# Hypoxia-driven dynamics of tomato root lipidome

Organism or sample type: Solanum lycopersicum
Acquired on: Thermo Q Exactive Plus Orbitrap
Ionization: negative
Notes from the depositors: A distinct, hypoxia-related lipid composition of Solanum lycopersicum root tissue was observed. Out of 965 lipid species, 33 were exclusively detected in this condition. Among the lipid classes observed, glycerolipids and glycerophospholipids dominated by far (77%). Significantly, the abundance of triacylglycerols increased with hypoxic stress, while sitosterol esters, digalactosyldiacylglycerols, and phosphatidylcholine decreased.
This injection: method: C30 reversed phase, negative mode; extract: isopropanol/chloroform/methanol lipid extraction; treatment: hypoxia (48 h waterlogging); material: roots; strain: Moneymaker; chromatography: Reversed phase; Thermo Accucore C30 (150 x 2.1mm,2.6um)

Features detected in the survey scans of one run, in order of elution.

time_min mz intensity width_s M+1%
19.39 111.007 5.4e4 10 -
19.42 257.908 9.4e4 84 -
19.42 112.998 8.7e4 16 -
19.42 868.608 8.0e4 11 42
19.42 146.938 7.2e4 58 -
19.42 144.928 5.1e4 22 -
19.44 854.592 3.6e5 13 48
19.44 874.663 1.8e5 16 59
19.44 112.990 9.6e4 98 -
19.44 872.637 5.6e4 11 50
19.44 116.968 5.2e4 84 -
19.44 144.916 5.2e4 19 -
19.44 202.882 5.0e4 29 -
19.44 822.602 4.9e4 10 -
19.47 190.888 2.1e5 305 -
19.47 160.892 1.9e5 150 -
19.50 113.022 1.5e5 8 -
19.50 193.854 4.9e4 60 -
19.52 112.946 1.9e5 24 -
19.58 698.594 4.9e5 11 51
19.58 812.572 3.7e5 10 54
19.58 884.639 2.9e5 10 57
19.66 196.854 5.6e4 76 -
19.68 112.945 2.1e5 19 -
19.68 209.849 7.3e4 82 -
19.71 112.998 7.1e4 19 -
19.74 218.877 2.0e5 305 -
19.82 872.639 2.2e5 13 69
19.82 577.499 7.0e4 21 54
19.82 332.855 6.5e4 48 -
19.82 111.007 5.4e4 45 -
19.84 112.980 2.2e5 48 -
19.84 851.604 1.6e5 10 59
19.84 856.652 1.2e5 10 50
19.87 127.039 1.0e5 15 -
19.90 112.998 7.9e4 53 -
19.93 200.858 4.9e5 26 -
19.93 100.925 3.8e5 92 -
19.93 216.853 3.4e5 6 -
19.93 826.597 2.6e5 11 45
19.93 118.935 2.0e5 153 -
19.93 228.905 1.4e5 43 -
19.93 201.858 1.2e5 11 -
19.93 115.915 9.9e4 45 -
19.93 198.864 6.1e4 8 -
19.93 144.916 5.9e4 8 -
19.98 858.665 5.2e4 10 -
19.98 324.795 5.0e4 35 -
20.01 784.587 3.3e5 10 39
20.01 188.887 1.4e5 337 -
20.01 173.868 5.6e4 51 -
20.03 998.722 8.5e4 11 72
20.03 115.961 6.3e4 14 -
20.09 210.848 8.5e4 101 -
20.09 112.991 6.1e4 71 -
20.11 723.578 5.9e4 10 -
20.14 130.928 3.0e5 66 -
20.14 216.853 2.6e5 6 -
20.14 213.910 2.0e5 134 -
20.14 157.900 1.3e5 60 -
20.14 334.855 1.2e5 113 -
20.14 160.934 9.6e4 87 -
20.14 294.950 5.3e4 45 -
20.14 144.980 5.3e4 40 -
20.14 116.931 5.1e4 58 -
20.17 115.959 9.5e4 39 -
20.17 158.981 9.5e4 48 -
20.17 584.139 5.0e4 96 -
20.19 288.865 7.1e4 34 -
20.19 158.990 6.2e4 100 -
20.19 214.909 6.1e4 47 -
20.19 287.866 5.9e4 37 -
20.22 332.827 1.5e5 29 -
20.22 189.888 1.0e5 248 -
20.22 322.798 8.2e4 27 -
20.22 483.196 6.1e4 16 -
20.22 194.853 5.5e4 26 -
20.22 286.865 5.2e4 19 -
20.22 319.873 5.1e4 18 -
20.25 112.945 2.1e5 11 -
20.25 164.894 1.1e5 111 -
20.25 158.909 8.2e4 63 -
20.25 203.883 8.0e4 18 -
20.25 116.886 6.1e4 56 -
20.25 334.824 6.1e4 27 -
20.27 116.034 1.1e5 329 -
20.27 146.897 5.0e4 50 -
20.30 216.879 3.1e5 302 -
20.30 113.023 2.9e5 13 -
20.30 162.892 2.6e5 196 -
20.30 860.639 1.3e5 11 51
20.30 856.652 7.8e4 8 -
20.30 144.959 7.3e4 127 -
20.30 251.885 7.2e4 55 -
20.30 193.931 6.5e4 90 -
20.30 194.883 5.9e4 32 -
20.30 177.884 5.2e4 72 -
20.33 712.610 1.3e5 13 51
20.33 129.878 5.0e4 14 -
20.36 216.853 2.0e5 6 -
20.36 158.968 1.0e5 93 -
20.36 780.598 8.9e4 19 47
20.36 204.882 7.3e4 82 -
20.36 274.896 6.2e4 19 -
20.36 144.916 5.9e4 27 -
20.38 159.893 1.9e5 198 -
20.38 112.946 1.6e5 10 -
20.38 826.589 6.6e4 11 65
20.38 115.880 5.7e4 10 -
20.44 856.608 1.2e5 13 -
20.44 159.041 6.5e4 18 -
20.44 416.228 5.7e4 29 -
20.49 112.981 1.9e5 11 -
20.49 384.263 1.3e5 39 -
20.49 960.707 9.5e4 8 -
20.49 116.924 8.2e4 15 -
20.49 782.525 6.0e4 10 -
20.49 672.571 5.2e4 10 -
20.49 636.593 5.0e4 8 -
20.52 127.039 1.1e5 26 -
20.52 543.479 9.3e4 13 44
20.52 438.209 7.9e4 23 -
20.52 115.916 7.7e4 50 -
20.52 699.590 5.4e4 8 -
20.54 843.677 5.8e4 11 -
20.57 113.024 2.5e5 8 -
20.60 868.608 4.0e5 13 61
20.60 112.980 2.1e5 29 -
20.60 407.169 1.3e5 19 26
20.60 115.915 9.7e4 53 -
20.60 842.673 6.4e4 13 -
20.60 878.650 6.2e4 16 -
20.62 737.594 1.4e5 8 45
20.62 956.666 1.2e5 16 52
20.62 783.600 7.8e4 11 -
20.62 768.598 6.8e4 10 -
20.65 112.946 1.8e5 26 -
20.65 111.007 6.4e4 48 -
20.65 165.040 5.6e4 14 -
20.68 879.635 1.0e5 11 73
20.70 313.079 5.0e4 15 -
20.73 898.655 1.0e5 11 53
20.73 763.609 8.5e4 10 -
20.73 239.060 6.4e4 13 -
20.76 870.623 2.7e5 11 51
20.76 127.039 1.1e5 16 -
20.76 853.619 6.9e4 13 63
20.76 191.107 5.8e4 130 -
20.79 216.853 2.7e5 6 -
20.79 712.610 1.5e5 10 39
20.79 826.588 1.0e5 10 74
20.79 193.931 5.1e4 27 -
20.79 144.929 4.9e4 18 -
20.81 780.598 1.4e5 11 52
20.81 158.981 9.8e4 26 -
20.81 159.039 7.4e4 24 -
20.81 116.968 5.5e4 13 -
20.84 113.023 2.7e5 13 -
20.84 112.997 6.4e4 13 -
20.89 772.586 1.3e5 13 48
20.89 737.595 8.9e4 10 -
20.89 257.908 7.5e4 51 -
20.95 551.199 3.6e5 27 27
20.95 113.024 2.5e5 6 -
20.95 810.600 7.7e4 8 51
20.95 232.931 5.0e4 95 -
20.97 597.189 2.8e5 78 43
20.97 146.922 2.6e5 140 -
20.97 112.980 1.9e5 17 -
20.97 248.960 1.4e5 38 -
21.02 840.612 1.4e5 11 49
21.02 112.998 8.6e4 30 -
21.08 216.853 2.1e5 6 -
21.08 199.850 9.1e4 27 -
21.10 527.447 2.4e5 10 34
21.10 112.980 2.1e5 24 -
21.10 867.635 8.4e4 10 68
21.10 115.915 7.1e4 10 -
21.13 872.684 2.7e5 11 54
21.16 224.880 2.3e5 277 -
21.18 219.878 3.4e5 302 -
21.18 158.892 1.0e5 51 -
21.18 100.945 6.3e4 29 -
21.21 637.589 1.8e5 10 -
21.21 187.888 1.5e5 302 -
21.21 705.577 7.3e4 10 46
21.21 751.567 5.7e4 8 71
21.21 174.884 5.0e4 32 -
21.24 902.694 3.7e5 14 57
21.24 764.602 2.4e5 10 38
21.26 696.615 2.4e5 10 37
21.26 127.039 1.1e5 30 -
21.29 115.915 9.2e4 21 -
21.32 117.918 4.7e5 31 -
21.32 200.858 3.7e5 23 -
21.32 216.853 3.6e5 6 -
21.32 160.917 2.4e5 29 -
21.32 160.978 1.9e5 32 -
21.32 259.901 1.7e5 10 -
21.32 134.921 1.6e5 27 -
21.32 201.858 1.2e5 6 -
21.32 157.900 1.0e5 27 -
21.32 334.855 9.0e4 26 -
21.32 115.961 8.9e4 16 -
21.32 115.941 8.8e4 14 -
21.32 256.906 8.7e4 8 -
21.32 583.136 8.6e4 153 -
21.32 115.879 8.5e4 29 -
21.32 135.894 8.0e4 23 -
21.32 333.856 7.9e4 27 -
21.32 118.931 7.4e4 26 -
21.32 158.910 6.9e4 30 -
21.32 124.990 6.5e4 41 -
21.32 274.896 6.5e4 5 -
21.32 824.618 6.2e4 11 51
21.32 144.916 5.6e4 13 -
21.32 260.899 5.2e4 14 -
21.32 144.980 5.2e4 29 -
21.34 336.856 1.1e5 27 -
21.34 176.912 1.0e5 18 -
21.34 158.969 9.2e4 32 -
21.34 158.981 8.0e4 31 -
21.34 330.857 7.0e4 27 -
21.34 303.899 7.0e4 29 -
21.34 335.856 5.8e4 26 -
21.37 184.889 1.3e5 304 -
21.37 186.887 9.0e4 227 -
21.37 128.927 8.8e4 26 -
21.37 338.858 6.3e4 26 -
21.40 112.946 1.6e5 16 -
21.40 158.981 9.8e4 16 -
21.40 974.722 9.5e4 10 50
21.40 193.931 6.0e4 38 -
21.40 233.930 6.0e4 31 -
21.42 146.922 2.7e5 35 -
21.42 353.212 1.3e5 348 -
21.42 984.646 1.2e5 10 71
21.42 821.630 4.9e4 10 -
21.45 938.655 1.4e5 8 58
21.45 127.039 8.6e4 8 -
21.45 824.663 5.0e4 10 -
21.48 113.023 2.6e5 22 -
21.48 752.602 1.2e5 11 51
21.53 684.615 2.7e5 9 56
21.56 947.531 8.1e4 9 68
21.63 127.039 1.1e5 8 -
21.66 112.945 2.0e5 12 -
21.69 764.602 4.4e5 10 46
21.69 810.592 2.6e5 10 68
21.69 136.890 1.5e5 29 -
21.69 259.901 9.0e4 23 -
21.69 333.856 7.5e4 24 -
21.69 330.857 7.5e4 24 -
21.71 258.901 3.5e5 26 -
21.71 900.670 8.1e4 11 64
21.74 336.856 1.1e5 26 -
21.74 209.849 7.6e4 24 -
21.74 199.850 7.3e4 24 -
21.74 322.798 6.8e4 18 -
21.74 159.982 5.3e4 24 -
21.77 112.946 2.0e5 26 -
21.77 200.858 1.9e5 26 -
21.77 902.695 1.0e5 18 57
21.77 212.849 8.5e4 33 -
21.77 334.855 8.0e4 27 -
21.77 115.915 7.3e4 30 -
21.77 210.848 7.2e4 31 -
21.77 236.930 5.7e4 19 -
21.77 112.991 5.2e4 93 -
21.79 342.855 2.2e5 32 -
21.79 145.926 9.3e4 29 -
21.79 332.827 9.1e4 29 -
21.79 303.898 7.8e4 26 23
21.79 201.858 5.6e4 18 -
21.79 134.926 5.3e4 31 -
21.82 884.639 1.6e5 10 62
21.82 112.998 7.2e4 22 -
21.82 196.854 6.6e4 19 -
21.85 112.980 2.1e5 45 -
21.88 912.670 2.0e5 11 54
21.88 338.858 5.3e4 26 -
21.90 231.931 3.3e5 522 -
21.90 158.981 7.5e4 72 -
21.90 115.960 5.7e4 29 -
21.93 133.922 4.2e5 100 -
21.93 134.893 4.1e5 10 -
21.93 137.023 1.4e5 358 -
21.93 158.909 7.2e4 27 -
21.93 115.879 6.9e4 34 -
21.93 680.618 6.6e4 13 48
21.96 840.603 3.6e5 10 58
21.96 716.596 6.0e4 10 40
21.98 239.059 9.9e4 10 -
21.98 165.040 6.3e4 10 -
22.04 113.024 1.7e5 33 -
22.06 854.629 1.8e5 11 -
22.14 884.685 1.7e5 9 62
22.16 881.651 4.1e5 10 65
22.16 843.636 8.1e4 11 67
22.19 146.922 2.8e5 69 -
22.22 855.635 1.8e5 11 51
22.25 114.933 3.6e5 72 -
22.25 216.853 1.8e5 5 -
22.28 812.617 4.8e5 9 48
22.28 258.901 2.9e5 21 -
22.28 698.630 1.3e5 10 46
22.30 127.039 9.7e4 34 -
22.30 158.968 8.2e4 47 -
22.30 251.885 6.1e4 31 -
22.30 330.857 6.1e4 20 -
22.33 336.856 9.7e4 25 -
22.33 333.856 8.3e4 17 -
22.33 209.849 6.2e4 18 -
22.36 186.887 7.3e4 18 -
22.36 976.738 6.3e4 10 -
22.36 111.007 5.7e4 13 -
22.36 287.866 5.5e4 26 -
22.36 199.850 5.5e4 23 -
22.36 194.883 4.9e4 56 -
22.38 216.879 2.9e5 22 -
22.38 437.206 2.2e5 57 -
22.38 157.900 8.8e4 24 -
22.38 212.849 7.8e4 20 -
22.38 158.892 7.8e4 29 -
22.38 112.998 7.6e4 34 -
22.38 583.136 7.3e4 21 -
22.38 196.854 5.3e4 35 -
22.41 597.189 3.4e5 36 -
22.41 220.877 2.9e5 21 -
22.41 112.946 2.0e5 39 -
22.41 710.631 1.2e5 10 -
22.41 644.181 1.1e5 41 -
22.41 778.618 1.0e5 10 42
22.41 552.202 8.1e4 19 -
22.41 334.855 6.8e4 20 -
22.41 158.910 6.2e4 18 -
22.41 257.908 6.1e4 39 -
22.41 284.867 5.7e4 25 -
22.41 206.850 5.5e4 16 -
22.44 571.509 3.0e5 11 44
22.44 332.826 9.2e4 18 -
22.44 115.915 6.6e4 41 -
22.44 160.934 5.2e4 56 -
22.47 158.968 8.3e4 33 -
22.52 888.670 1.7e5 11 49
22.55 112.998 8.3e4 24 -
22.55 299.919 8.2e4 77 -
22.60 843.636 2.9e5 9 54
22.60 976.738 1.4e5 11 70
22.62 216.853 2.1e5 6 -
22.62 127.039 9.0e4 9 -
22.65 961.547 5.1e4 9 67
22.67 740.641 1.3e5 17 53
22.67 854.618 8.7e4 17 59
22.70 698.630 1.0e5 9 42
22.70 808.629 8.9e4 21 68
22.73 113.024 1.8e5 8 -
22.73 159.041 4.9e4 16 -
22.75 192.890 7.2e4 52 -
22.75 158.968 7.1e4 23 -
22.75 438.209 5.1e4 11 -
22.78 118.923 4.1e5 51 -
22.78 916.709 1.9e5 14 -
22.78 765.625 1.4e5 8 54
22.78 136.890 1.3e5 26 -
22.78 811.631 9.4e4 8 -
22.78 158.968 8.1e4 30 -
22.78 303.898 5.5e4 22 -
22.81 145.049 4.1e5 453 -
22.81 127.039 8.7e4 14 -
22.81 158.892 8.1e4 14 -
22.83 664.623 8.6e4 8 49
22.83 700.602 7.5e4 10 -
22.83 115.878 6.1e4 25 -
22.86 134.893 3.9e5 30 -
22.86 898.654 3.7e5 10 56
22.86 146.922 2.2e5 6 -
22.86 341.240 7.6e4 40 -
22.86 727.621 6.8e4 10 -
22.89 917.713 9.7e4 16 -
22.89 869.651 9.0e4 10 60
22.94 340.236 4.9e5 156 -
22.94 383.259 4.6e5 158 -
22.94 881.651 2.4e5 11 59
22.94 728.642 7.8e4 10 65
22.97 112.998 7.0e4 18 -
22.99 158.892 6.9e4 6 -
23.02 113.023 2.7e5 16 -
23.02 100.925 2.6e5 36 -
23.02 112.981 2.2e5 41 -
23.02 212.849 8.8e4 11 -
23.02 158.981 7.5e4 14 -
23.02 251.885 7.1e4 11 -
23.02 159.039 6.4e4 22 -
23.02 259.901 6.3e4 24 -
23.02 115.960 6.0e4 27 -
23.02 319.873 5.7e4 10 -
23.02 330.857 5.7e4 27 -
23.02 271.016 4.9e4 46 -
23.05 112.980 2.1e5 17 -
